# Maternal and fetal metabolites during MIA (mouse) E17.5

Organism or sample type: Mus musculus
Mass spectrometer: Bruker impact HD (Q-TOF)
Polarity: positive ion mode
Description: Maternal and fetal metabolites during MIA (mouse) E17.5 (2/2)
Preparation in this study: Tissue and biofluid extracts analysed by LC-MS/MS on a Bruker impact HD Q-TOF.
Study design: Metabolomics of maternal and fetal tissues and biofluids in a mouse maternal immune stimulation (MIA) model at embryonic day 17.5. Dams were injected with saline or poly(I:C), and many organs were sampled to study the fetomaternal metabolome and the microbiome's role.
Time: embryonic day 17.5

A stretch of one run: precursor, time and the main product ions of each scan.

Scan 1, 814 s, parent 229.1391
104.948  2
109.064  5
119.975  5
128.100  3
129.969  4
142.985  4
145.956  8
149.069  3
156.070  5
163.968  3
165.971  6
167.065  3
169.040  4
169.988  3
181.969  3
187.985  3
189.118  3
210.104  3
211.089  3
211.119  3
229.140  100

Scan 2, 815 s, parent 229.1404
98.056  7
142.989  10
148.077  14
149.070  23
162.984  5
163.969  29
168.066  7
177.065  13
181.974  26
186.953  10
186.978  23
187.055  10
188.093  7
204.990  16
210.145  11
211.107  9
211.126  8
214.111  8
224.248  10
229.140  100

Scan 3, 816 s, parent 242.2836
133.974  7
171.154  8
218.057  4
242.282  100

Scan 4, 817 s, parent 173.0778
117.057  11
131.931  8
137.914  10
147.113  12
151.939  6
156.172  11
173.078  100

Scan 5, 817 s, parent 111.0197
87.005  62
96.009  40
97.008  100
100.010  51
106.017  78
107.011  56

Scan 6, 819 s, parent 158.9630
80.945  11
90.977  100
115.980  11
116.069  8
142.120  12
158.966  9

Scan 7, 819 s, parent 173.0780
117.060  5
168.957  7
173.076  100

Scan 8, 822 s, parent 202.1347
78.011  8
82.944  10
120.057  100
122.050  10
123.122  8
132.981  7
135.002  7
145.040  12
145.989  11
146.073  7
147.084  12
152.985  5
162.936  5
177.982  6
186.063  7
202.135  55

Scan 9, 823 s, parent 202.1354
91.113  5
120.056  100
121.059  15
122.057  16
131.977  15
133.970  9
134.020  13
143.968  5
156.961  8
158.086  17
160.106  5
172.167  11
177.982  22
179.979  9
202.134  35

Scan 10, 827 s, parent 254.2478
83.087  5
90.974  14
149.134  17
150.127  17
172.098  16
179.058  11
184.885  11
200.116  11
212.232  15
213.249  12
254.245  100

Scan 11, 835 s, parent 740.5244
120.962  6
137.056  5
164.007  30
178.131  3
189.047  5
199.982  4
233.907  3
243.852  4
291.088  4
308.297  4
319.341  5
337.132  4
438.196  4
484.294  6
577.517  19
578.474  3
578.521  6
599.414  4
599.501  25
600.498  9
603.533  10
604.540  6
611.753  5
673.632  4
697.481  21
698.481  5
704.422  4
710.099  5
718.972  3
729.006  6
736.472  8
736.942  3
737.465  12
737.601  4
738.508  6
740.521  100

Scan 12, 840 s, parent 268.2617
80.946  17
82.946  7
101.058  9
109.102  10
114.129  9
116.064  8
125.129  9
132.985  5
140.068  9
186.117  13
207.161  6
208.890  19
209.076  8
210.886  8
222.050  5
225.112  8
226.032  4
226.245  10
226.267  16
227.249  9
266.241  8
268.265  100

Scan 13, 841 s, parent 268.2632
80.947  8
82.946  19
97.098  9
137.130  9
198.845  9
220.890  9
226.250  11
237.924  12
268.263  100

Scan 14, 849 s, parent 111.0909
87.004  11
88.006  14
96.009  16
97.010  16
111.090  100

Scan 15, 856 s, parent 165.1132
83.058  6
119.083  7
120.078  9
123.048  7
124.086  19
131.088  9
148.087  13
149.073  9
165.111  100

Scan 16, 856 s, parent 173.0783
85.077  9
87.043  8
87.980  7
97.100  11
148.970  4
150.975  9
173.077  100

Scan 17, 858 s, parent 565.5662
80.950  2
195.007  2
226.951  2
231.866  2
273.185  2
281.295  5
282.279  46
283.285  11
299.305  14
309.334  5
310.274  2
310.311  38
311.312  11
327.335  8
328.339  2
336.849  3
562.333  4
565.568  100

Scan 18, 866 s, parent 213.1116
83.087  32
86.976  16
96.056  13
130.086  100
131.946  5
133.933  10
146.083  6
153.166  13
168.139  7
170.192  56
172.081  7
187.095  11
213.114  90

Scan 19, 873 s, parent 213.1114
86.104  4
129.048  5
130.085  100
131.089  11
131.931  5
149.942  4
155.074  6
170.189  10
195.118  4
197.112  6
201.205  6
213.111  71

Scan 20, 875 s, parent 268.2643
125.131  10
127.148  7
134.030  8
138.906  7
186.110  8
200.883  7
200.952  9
209.189  11
210.888  6
225.106  6
226.256  20
233.075  6
268.265  100

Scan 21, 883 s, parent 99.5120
74.937  6
78.998  8
87.004  30
87.116  4
88.004  29
92.945  5
96.009  45
97.009  100
97.083  6
98.012  4

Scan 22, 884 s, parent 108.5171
74.938  8
78.000  9
86.005  57
87.006  100
88.004  41
95.011  52
96.010  71
97.011  39
97.954  12
98.014  70
98.897  9
99.915  11
99.949  7
105.014  15

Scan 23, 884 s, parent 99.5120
77.999  8
79.000  4
87.004  54
88.004  57
89.004  6
90.946  9
96.009  46
97.009  100
98.007  13

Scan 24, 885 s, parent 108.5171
78.000  25
85.005  9
86.007  95
87.004  100
87.109  11
88.005  19
89.909  7
95.011  49
96.010  81
97.008  11
98.013  83
98.951  11
99.015  13
100.012  11
105.013  9
106.019  30
107.017  9

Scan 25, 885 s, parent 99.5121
77.998  8
78.995  10
79.884  6
80.998  4
82.996  4
87.004  56
88.003  56
89.001  8
90.948  13
92.031  6
96.008  50
97.009  100
98.003  8

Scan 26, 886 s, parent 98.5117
78.997  13
86.007  21
87.004  83
87.031  6
88.004  7
89.002  8
90.009  8
90.059  5
90.950  9
96.010  100
97.009  45

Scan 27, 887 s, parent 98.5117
77.998  8
79.018  4
86.008  8
87.004  100
89.004  4
95.013  7
96.009  88
97.010  23

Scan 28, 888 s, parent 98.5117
77.999  14
86.005  8
87.004  97
88.004  9
95.010  8
96.009  100
97.009  27

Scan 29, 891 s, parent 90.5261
77.999  9
87.004  100
88.003  4
88.022  4

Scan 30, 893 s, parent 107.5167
86.006  53
86.027  57
87.005  72
93.021  100
95.010  53
96.959  23
97.952  45
104.007  36

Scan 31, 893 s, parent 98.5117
77.998  9
86.007  9
87.004  100
95.012  10
96.009  81
97.009  5

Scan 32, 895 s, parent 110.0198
77.999  13
86.006  9
87.004  100
95.012  6
96.009  69
98.013  8
99.012  22
99.948  5
105.014  10

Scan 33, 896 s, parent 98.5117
77.998  6
86.007  6
87.004  100
90.946  5
95.012  6
96.009  98

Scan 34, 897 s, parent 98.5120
77.999  16
86.006  5
87.004  100
90.947  6
96.009  46

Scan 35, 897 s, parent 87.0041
76.934  2
77.999  4
81.933  1
82.947  1
84.050  1
84.961  18
87.004  100

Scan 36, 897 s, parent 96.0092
83.039  4
86.005  22
87.004  100
90.951  6
96.009  78

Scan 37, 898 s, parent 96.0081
77.999  13
85.007  8
86.007  58
87.004  100
90.948  9
96.009  63

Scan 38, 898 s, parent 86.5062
77.999  44
82.995  13
84.016  11
84.960  100

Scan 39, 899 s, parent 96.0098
77.003  4
77.998  5
83.037  4
86.007  21
87.004  100
88.004  5
90.947  6
96.010  89

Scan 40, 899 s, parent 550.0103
115.961  15
133.970  16
184.948  4
453.953  5
525.994  12
526.993  100
527.495  19
527.994  7
537.507  9
538.501  88
539.000  17
539.501  10
545.956  6

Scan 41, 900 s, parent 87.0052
74.935  4
77.998  6
79.938  1
82.999  2
84.960  18
87.004  100

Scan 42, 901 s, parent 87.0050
74.938  2
76.998  1
77.998  11
80.941  1
82.996  2
84.959  8
85.068  1
87.004  100
